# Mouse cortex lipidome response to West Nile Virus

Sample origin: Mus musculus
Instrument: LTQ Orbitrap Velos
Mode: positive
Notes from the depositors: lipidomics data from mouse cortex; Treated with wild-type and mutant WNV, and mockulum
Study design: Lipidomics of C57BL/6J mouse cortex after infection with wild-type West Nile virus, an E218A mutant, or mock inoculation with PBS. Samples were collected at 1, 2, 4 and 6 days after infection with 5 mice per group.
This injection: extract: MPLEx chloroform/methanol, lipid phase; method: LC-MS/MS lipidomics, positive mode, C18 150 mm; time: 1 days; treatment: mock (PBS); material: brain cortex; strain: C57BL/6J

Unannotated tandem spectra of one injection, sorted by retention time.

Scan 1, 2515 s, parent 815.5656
strong (>30%): 184.073 465.236 487.217 509.204
medium (5-30%): 198.974 544.047 545.237 621.359 712.387 717.474 769.516 800.762 812.024 812.815

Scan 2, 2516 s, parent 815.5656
strong (>30%): 465.375 509.236 606.611 607.552 691.585 717.540 730.768 772.583 797.561
medium (5-30%): 464.769 466.713 510.136 630.461 716.250

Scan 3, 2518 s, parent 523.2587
strong (>30%): 159.010 214.995 253.097
medium (5-30%): 130.973 433.486 451.433 505.192
weak (<5%): 141.027 271.176 467.189

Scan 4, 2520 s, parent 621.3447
strong (>30%): 415.184 565.264
medium (5-30%): 224.998 229.032 239.036 337.180 509.176
weak (<5%): 161.099 172.973 281.113 351.204

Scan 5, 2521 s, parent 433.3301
strong (>30%): 127.073 141.072 275.057 289.100 320.892 322.951
medium (5-30%): 148.952 293.227 307.212
weak (<5%): 288.031 319.024 415.340 416.362

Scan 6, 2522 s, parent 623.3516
strong (>30%): 415.174 416.169 417.140
medium (5-30%): 225.001 226.011 229.059 239.018 239.993 240.948 337.224 338.149 339.246 566.412 567.330

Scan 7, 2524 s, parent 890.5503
strong (>30%): 651.590
medium (5-30%): 705.542 792.575 803.568 872.591
weak (<5%): 341.271 485.298 513.174 749.376

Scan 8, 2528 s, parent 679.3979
strong (>30%): 621.292
medium (5-30%): 340.083 341.118 537.181 581.438 593.992 608.453 619.308 633.539 634.779 635.594 660.350 661.588 662.606

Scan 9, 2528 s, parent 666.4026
strong (>30%): 509.185 621.310
medium (5-30%): 227.200 271.206 279.114 335.176 453.122 565.248
weak (<5%): 223.052 281.283 433.153

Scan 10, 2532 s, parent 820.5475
strong (>30%): 183.991
medium (5-30%): 481.315 482.283 496.341 761.536
weak (<5%): 384.368 460.213 478.350 602.460 637.556 802.591

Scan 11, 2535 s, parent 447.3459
strong (>30%): 141.081 289.036 307.141
medium (5-30%): 85.121 99.088 148.950 167.061 430.309

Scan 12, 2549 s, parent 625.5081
strong (>30%): 313.289 314.287 315.288 368.322
medium (5-30%): 184.007 200.144 211.025 223.025 239.189 240.246 294.259 295.289 341.326 369.320

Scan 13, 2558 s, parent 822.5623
strong (>30%): 804.552
medium (5-30%): 183.981 496.341 604.438
weak (<5%): 386.178 681.423

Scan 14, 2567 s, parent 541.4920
strong (>30%): 523.474 524.472
medium (5-30%): 201.109 409.437 456.312 467.260 478.563 481.295 483.515 484.820 495.279 496.418 505.431 506.412

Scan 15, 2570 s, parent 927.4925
strong (>30%): 286.903 927.497
medium (5-30%): 663.496 671.238 840.455
weak (<5%): 839.574

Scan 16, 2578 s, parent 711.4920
strong (>30%): 119.085 262.252 263.256 264.258
medium (5-30%): 155.010 250.252 251.257 265.274 280.264 281.264 347.253 348.257
weak (<5%): 252.262 536.627

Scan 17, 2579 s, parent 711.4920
strong (>30%): 264.277 529.535 530.510 531.650
medium (5-30%): 265.280 311.265 475.329 528.496 533.746 546.471 547.520 548.630 549.680 633.489

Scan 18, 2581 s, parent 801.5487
strong (>30%): 184.017 219.062 603.644 660.611 783.634
medium (5-30%): 306.905 400.227 618.459 642.661 671.308 699.740 703.482 740.567 742.735

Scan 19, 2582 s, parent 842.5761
strong (>30%): 622.397 662.458 824.597
medium (5-30%): 184.023 524.438 657.661 806.654
weak (<5%): 217.974 484.354 506.345 701.612

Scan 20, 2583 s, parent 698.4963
strong (>30%): 653.544
medium (5-30%): 222.095 326.924 481.274 512.529 600.528 601.289 638.572 642.242 680.198
weak (<5%): 226.268 315.348 582.402 655.173

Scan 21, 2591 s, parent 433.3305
strong (>30%): 98.984 208.070 350.241 416.289
medium (5-30%): 149.023 170.096 208.953 210.950 226.252 292.299
weak (<5%): 207.076 209.077 349.249

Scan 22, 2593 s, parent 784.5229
strong (>30%): 184.073 219.174 220.177
medium (5-30%): 163.111 203.143 260.164 261.168 347.181 436.335 437.335 442.771 515.681 686.426
weak (<5%): 438.743

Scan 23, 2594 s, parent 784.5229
strong (>30%): 436.209 676.632 725.661 741.490
medium (5-30%): 500.164 522.282 564.541 614.956 622.456 634.264 661.629 713.507 728.690 769.489

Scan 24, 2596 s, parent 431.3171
strong (>30%): 348.216 414.331
medium (5-30%): 170.098 206.052 276.345 395.452 415.192
weak (<5%): 291.168 292.205 403.144

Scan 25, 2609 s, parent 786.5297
strong (>30%): 184.073
medium (5-30%): 164.009 185.077 645.484 688.430
weak (<5%): 120.966 186.077 219.175 220.177 437.203 743.461

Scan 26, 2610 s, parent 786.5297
strong (>30%): 184.148 254.098 307.962 387.454 402.176 531.340 645.666 768.765 769.880
medium (5-30%): 389.123 733.272 751.769 754.573 758.619

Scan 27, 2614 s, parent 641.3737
strong (>30%): 195.035 395.293 578.585 596.469 623.551 624.625
medium (5-30%): 293.099 353.265 365.380 427.340 442.543 469.193 581.245 605.421

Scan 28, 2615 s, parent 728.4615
strong (>30%): 171.103 195.146 320.180 498.184 499.335 671.437 710.399
medium (5-30%): 162.952 307.237 409.721 420.518 432.771 440.944 497.436

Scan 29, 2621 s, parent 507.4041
strong (>30%): 108.952 113.137 123.117 224.137 243.016 415.251 469.917 489.337
medium (5-30%): 108.970 130.861

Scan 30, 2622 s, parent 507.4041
strong (>30%): 280.344 489.478 497.293 507.400
medium (5-30%): 137.121 225.196 226.889 300.061 356.125 363.274 381.336 401.320 451.437 479.429

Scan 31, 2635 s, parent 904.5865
strong (>30%): 286.881 599.567
medium (5-30%): 287.956
weak (<5%): 269.181 313.223 600.966 640.575 648.361 719.550

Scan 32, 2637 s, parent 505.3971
strong (>30%): 487.393
medium (5-30%): 433.476 488.313
weak (<5%): 227.116 295.208 460.207 469.573

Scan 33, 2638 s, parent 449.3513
strong (>30%): 141.094 142.152 288.968 290.122 291.192 308.271 309.141 431.435
medium (5-30%): 85.096 265.268 307.345 359.365 377.290 393.173

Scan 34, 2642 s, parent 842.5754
strong (>30%): 313.314 487.000 625.725 824.623
medium (5-30%): 183.953 269.247 450.423 479.540 538.277 621.552 622.543 624.612 657.567 662.567

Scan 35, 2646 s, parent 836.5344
strong (>30%): 651.567
medium (5-30%): 184.107 649.626 650.533 784.742 818.557
weak (<5%): 271.234 699.904 710.418 738.722

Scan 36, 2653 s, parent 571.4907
strong (>30%): 202.208 216.927 246.134 431.329 440.524 530.634 553.365
medium (5-30%): 265.064 290.796 313.278 353.042 377.284 393.375 508.382

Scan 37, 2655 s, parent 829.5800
strong (>30%): 219.046
medium (5-30%): 203.147 220.260 560.212 569.555 621.490 657.448 716.385 744.638 811.512
weak (<5%): 317.237 613.425 616.327 766.635

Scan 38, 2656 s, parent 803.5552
strong (>30%): 184.062 219.185 220.146 649.588 785.612 786.551
medium (5-30%): 184.999 220.986 617.144 618.726 644.892 683.867 698.620 730.532

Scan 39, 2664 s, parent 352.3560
strong (>30%): 114.962 335.223 349.217

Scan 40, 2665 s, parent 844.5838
strong (>30%): 788.443
medium (5-30%): 649.625 732.387 785.551 787.349 789.392 826.604
weak (<5%): 757.869

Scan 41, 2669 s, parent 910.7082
strong (>30%): 648.603 649.662 650.523 725.636
medium (5-30%): 283.022 284.032 626.646 628.618 651.445 724.672 822.979 838.896 892.808 893.773

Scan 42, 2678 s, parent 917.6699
strong (>30%): 168.026 266.003
medium (5-30%): 120.966 267.006 652.540 674.515
weak (<5%): 159.986 177.107 443.917 504.414 641.459 794.835 795.841 832.288

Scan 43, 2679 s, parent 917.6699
strong (>30%): 265.986 470.432 652.575 674.596 732.586 771.454 772.502 899.343
medium (5-30%): 469.456 651.816 673.625 819.670 830.546 831.429

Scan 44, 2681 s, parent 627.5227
strong (>30%): 339.287 340.274 341.259
medium (5-30%): 270.220 395.326
weak (<5%): 203.168 246.214 269.285 271.247 321.329 343.217

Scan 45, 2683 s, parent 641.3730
strong (>30%): 341.376 575.684
medium (5-30%): 189.153 203.052 225.212 263.152 283.253 375.119 395.118 424.179 465.366 513.708 527.478 585.532

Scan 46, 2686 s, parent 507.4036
strong (>30%): 297.242 347.318 477.256 489.251 490.457 491.167
medium (5-30%): 111.025 265.193 417.193 430.447 437.498 461.324 465.252 495.466

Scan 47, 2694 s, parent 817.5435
strong (>30%): 219.027 688.234 744.527
medium (5-30%): 416.167 576.266 599.112 600.488 632.614 719.557 725.188 729.705 774.567 782.945 785.696

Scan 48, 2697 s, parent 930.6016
strong (>30%): 286.899 625.511
medium (5-30%): 287.925 647.252 843.465 912.457
weak (<5%): 666.498

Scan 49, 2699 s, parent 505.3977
strong (>30%): 460.398 487.398 488.389
medium (5-30%): 207.996 221.014 374.097 445.284 459.290 477.323 496.852
weak (<5%): 222.116 223.100 449.331

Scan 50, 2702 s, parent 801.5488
strong (>30%): 219.112 742.445 783.586 784.592
medium (5-30%): 342.181 508.444 532.342 560.478 687.594 689.430 703.362 728.558 745.287 758.746

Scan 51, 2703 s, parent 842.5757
strong (>30%): 718.633
medium (5-30%): 262.239 391.284 438.116 514.446 634.767 653.563 694.229 719.808 744.592 745.362 824.796
weak (<5%): 380.863 657.022

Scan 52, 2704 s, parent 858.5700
strong (>30%): 651.565 673.492
medium (5-30%): 208.049 269.236 316.349 402.418 620.601 672.687 734.705 760.770 775.233 779.735 795.651 800.474

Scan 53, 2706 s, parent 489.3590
strong (>30%): 350.330 471.363 472.342
medium (5-30%): 208.027 388.284 406.265 473.341
weak (<5%): 206.067

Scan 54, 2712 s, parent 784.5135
strong (>30%): 436.384 769.609 784.525
medium (5-30%): 163.905 375.805 386.651 414.390 457.231 565.357 610.378 621.627 627.678 729.850
weak (<5%): 745.630

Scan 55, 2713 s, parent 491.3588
strong (>30%): 350.341 408.284 473.345 474.332 491.358
medium (5-30%): 181.059 184.112 208.070 210.085 222.085 351.345 390.273 407.290 472.354

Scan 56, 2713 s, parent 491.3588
strong (>30%): 437.492 473.398 474.333
medium (5-30%): 193.123 277.018 343.417 408.384 409.267 435.402 472.651 474.968 475.834
weak (<5%): 390.389 431.454

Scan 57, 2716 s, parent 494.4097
strong (>30%): 439.266 476.462
medium (5-30%): 119.035 200.066 251.894 297.252 342.660 352.348 364.290 378.313 440.755 441.785 474.934 477.513

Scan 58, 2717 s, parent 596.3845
strong (>30%): 439.203 495.265
medium (5-30%): 383.140 551.328

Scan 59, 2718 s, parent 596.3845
strong (>30%): 551.481
medium (5-30%): 267.229 378.388 467.564 540.369 578.652
weak (<5%): 519.474

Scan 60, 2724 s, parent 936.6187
strong (>30%): 788.301 790.564 816.656 841.815 845.905 850.560 878.476 881.552 891.833 902.557 916.748 917.791 918.786 919.641

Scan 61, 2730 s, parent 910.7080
strong (>30%): 650.597 725.542
medium (5-30%): 283.112 623.408 648.515 649.543 727.364 851.473 910.709
weak (<5%): 283.934 431.860 726.288

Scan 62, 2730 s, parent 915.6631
strong (>30%): 469.380
medium (5-30%): 385.379 651.741 675.435 703.482 730.446 759.354 771.510 829.441 897.654 912.726 913.574
weak (<5%): 587.286 857.471

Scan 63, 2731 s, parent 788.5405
strong (>30%): 647.447 788.534
medium (5-30%): 184.084 352.292 368.255 745.621
weak (<5%): 267.259 350.173 397.192 433.348 520.187 524.403 525.353 690.648

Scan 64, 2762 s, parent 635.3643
strong (>30%): 635.361
medium (5-30%): 225.067 243.114 253.098 337.192 429.195
weak (<5%): 149.036 161.096 187.051 281.130 299.177 309.161 365.223 579.299

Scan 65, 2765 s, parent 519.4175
strong (>30%): 501.376
medium (5-30%): 375.421 400.894 459.389 463.318 473.833 474.686 477.562 483.389 487.378 502.487 503.306
weak (<5%): 443.308 457.399

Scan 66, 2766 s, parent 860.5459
strong (>30%): 675.505
medium (5-30%): 653.582 677.376 762.546 773.495 801.336 842.573
weak (<5%): 208.034 673.652 676.306 802.601

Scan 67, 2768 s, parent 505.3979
strong (>30%): 460.262 473.352 487.378 488.385
medium (5-30%): 234.043 286.208 322.366 365.194 391.420 403.361 417.707 433.452 441.700 496.866

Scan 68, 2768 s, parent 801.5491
strong (>30%): 184.128 219.086 741.605 742.600 758.486 783.681 784.582
medium (5-30%): 203.215 493.439 498.352 519.234 583.424 616.701 744.515

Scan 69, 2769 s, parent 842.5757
strong (>30%): 625.528 783.462
medium (5-30%): 184.011 198.871 371.223 558.439 697.669 701.663 730.609 744.670 755.480 784.508 806.581 824.586

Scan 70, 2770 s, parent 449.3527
strong (>30%): 141.068 142.043 289.137 290.203 291.149
medium (5-30%): 85.063 86.069 143.148 150.037 308.240 309.240 414.188 431.398 432.425

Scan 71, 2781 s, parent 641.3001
strong (>30%): 245.057 255.016 305.371 471.437 533.290 549.521 577.901
medium (5-30%): 302.218 474.867 513.761

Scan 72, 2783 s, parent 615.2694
strong (>30%): 598.187
medium (5-30%): 239.109 240.231 241.253 341.927 570.448 597.169
weak (<5%): 340.005 340.883

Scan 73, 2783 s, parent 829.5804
strong (>30%): 184.073 219.174
medium (5-30%): 107.084 133.098 146.981 178.970 185.078 322.021 337.718 485.204 486.210 742.443 786.134
weak (<5%): 539.968

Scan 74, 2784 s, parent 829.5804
strong (>30%): 463.350 673.515 742.455 769.930 770.687 811.357
medium (5-30%): 547.095 565.196 607.430 693.757 715.453 785.147 799.740 815.636

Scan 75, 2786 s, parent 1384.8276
strong (>30%): 1075.631 1094.102 1343.855 1361.639 1366.182 1367.116
medium (5-30%): 331.226 650.427 762.411 788.908 807.262 912.911 1322.142 1339.847

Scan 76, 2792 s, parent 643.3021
strong (>30%): 375.276 580.816 625.536
medium (5-30%): 340.359 378.305 387.290 413.217 421.371 437.131 502.266 511.498 529.488 560.509 626.428

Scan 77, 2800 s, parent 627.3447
strong (>30%): 339.285 340.270 341.279
medium (5-30%): 269.269 342.397 343.372 564.688
weak (<5%): 204.133 609.983

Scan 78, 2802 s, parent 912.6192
strong (>30%): 139.922 184.073 249.792 281.034 507.142 626.664 644.477 673.414 710.949 719.576 729.384 812.772 885.407 885.721

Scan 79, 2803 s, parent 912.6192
strong (>30%): 727.685 827.647 853.536
medium (5-30%): 336.137 572.307 577.635 624.183 729.452 768.533 771.788 825.557 892.654 894.205 895.045

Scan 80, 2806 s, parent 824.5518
strong (>30%): 184.059 606.335 639.483 683.547 726.672 765.550 806.481
medium (5-30%): 386.138 593.492 611.531 640.168 702.036 727.565 791.449

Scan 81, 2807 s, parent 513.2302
strong (>30%): 401.106 457.169
medium (5-30%): 345.043

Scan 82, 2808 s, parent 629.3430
strong (>30%): 137.128 265.288 341.262 377.319 382.025 611.602 612.676
medium (5-30%): 130.936 197.149 293.091 339.117 343.410 361.353 571.418

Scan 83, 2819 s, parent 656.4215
strong (>30%): 499.239 555.302
medium (5-30%): 443.178 611.365

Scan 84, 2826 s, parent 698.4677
strong (>30%): 157.079 173.112 184.967 195.124 227.227 240.171 242.254 247.105 386.280 387.334 388.449 446.361 564.527 642.471

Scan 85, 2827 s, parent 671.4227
strong (>30%): 311.296 612.334 653.602 654.596
medium (5-30%): 312.295 541.421 543.559 551.517 556.441 573.561 611.395 613.288 626.482 652.566

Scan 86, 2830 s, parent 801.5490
strong (>30%): 184.237 519.202 629.532 645.460 669.619 703.677 742.703 743.630 758.589
medium (5-30%): 405.271 479.025 510.279 611.388 783.644

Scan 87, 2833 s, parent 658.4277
strong (>30%): 500.243 501.246 557.308
medium (5-30%): 499.240 556.305 613.371
weak (<5%): 445.183

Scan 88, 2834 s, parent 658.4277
strong (>30%): 613.347
medium (5-30%): 371.309 595.591 612.405
weak (<5%): 469.374 483.463 599.515 614.151

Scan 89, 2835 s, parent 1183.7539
strong (>30%): 830.783 852.659 969.629 1033.726 1125.931 1141.437 1165.911 1166.647
medium (5-30%): 549.371 587.775 877.393 1039.813 1043.092 1142.624

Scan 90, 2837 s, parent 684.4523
strong (>30%): 341.017 355.069 359.028 499.239 555.302
medium (5-30%): 149.045 221.084 225.042 239.095 281.050 285.009 299.060 429.088 559.487

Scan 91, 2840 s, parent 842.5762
strong (>30%): 783.223 824.766 825.750
medium (5-30%): 295.215 501.511 532.362 546.367 655.375 659.537 676.544 728.551 799.654 812.871 813.561
